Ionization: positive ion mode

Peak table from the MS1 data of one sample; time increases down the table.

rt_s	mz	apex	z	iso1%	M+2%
1127	416.751	5.8e0	-	-	-
1128	221.085	4.1e0	-	-	-
1128	371.316	3.0e0	-	-	-
1129	549.674	7.1e0	-	-	-
1130	448.764	1.5e1	-	-	-
1130	301.857	1.3e1	-	-	-
1131	112.955	4.1e0	-	-	-
1132	147.956	1.9e1	-	-	-
1132	441.764	1.0e1	-	-	-
1134	117.933	1.9e1	-	-	-
1134	142.966	1.3e1	-	-	-
1134	155.974	9.1e0	-	-	-
1134	260.884	7.1e0	-	-	-
1135	116.952	1.5e1	-	-	-
1135	343.812	1.1e1	-	-	-
1135	179.071	8.1e0	-	-	-
1136	187.960	1.0e1	-	-	-
1136	411.758	1.0e1	-	-	-
1136	400.755	6.7e0	-	-	-
1137	281.057	1.8e1	-	-	-
1137	305.849	3.0e0	-	-	-
1138	431.731	6.1e0	-	-	-
1138	153.966	5.1e0	-	-	-
1138	447.777	5.1e0	-	-	-
1139	159.964	1.7e1	-	-	-
1139	259.852	7.5e0	-	-	-
1140	135.948	1.3e1	-	-	-
1140	417.796	4.1e0	-	-	-
1141	137.965	1.8e1	-	-	-
1141	236.941	1.1e1	-	-	-
1141	146.933	5.4e0	-	-	-
1142	142.962	1.3e1	-	-	-
1142	113.968	9.1e0	-	-	-
1142	494.746	8.1e0	-	-	-
1143	116.952	1.5e1	-	-	-
1143	100.959	1.2e1	-	-	-
1143	491.770	6.1e0	-	-	-
1144	117.982	1.0e1	-	-	-
1144	108.961	7.2e0	-	-	-
1144	391.276	5.1e0	-	-	-
1144	436.782	3.0e0	-	-	-
1145	302.856	1.0e1	-	-	-
1146	144.962	1.2e1	-	-	-
1146	221.086	1.1e1	-	-	-
1146	290.822	8.1e0	-	-	-
1146	343.812	7.1e0	-	-	-
1146	258.861	7.1e0	-	-	-
1146	551.674	6.1e0	-	-	-
1146	124.961	5.1e0	-	-	-
1147	103.964	1.5e1	-	-	-
1147	118.942	7.1e0	-	-	-
1147	454.775	4.1e0	-	-	-
1149	161.972	1.2e1	-	-	-
1149	153.128	9.1e0	-	-	-
1150	159.958	1.4e1	-	-	-
1150	146.964	8.1e0	-	-	-
1150	440.757	4.1e0	-	-	-
1151	163.939	1.7e1	-	-	-
1151	576.654	5.1e0	-	-	-
1152	185.992	1.1e1	-	-	-
1152	453.789	7.1e0	-	-	-
1152	110.976	6.9e0	-	-	-
1154	108.960	6.2e0	-	-	-
1154	360.827	4.1e0	-	-	-
1155	250.861	8.1e0	-	-	-
1156	135.944	1.3e1	-	-	-
1156	265.863	9.1e0	-	-	-
1157	137.966	1.6e1	-	-	-
1157	102.962	1.0e1	-	-	-
1157	107.948	3.0e0	-	-	-
1158	146.961	1.4e1	-	-	-
1158	113.945	9.1e0	-	-	-
1159	488.750	6.1e0	-	-	-
1159	156.966	5.1e0	-	-	-
1160	185.986	1.0e1	-	-	-
1160	130.966	9.1e0	-	-	-
1161	155.974	5.1e0	-	-	-
1163	144.969	1.3e1	-	-	-
1163	421.896	8.1e0	-	-	-
1164	548.656	6.1e0	-	-	-
1165	113.941	1.0e1	-	-	-
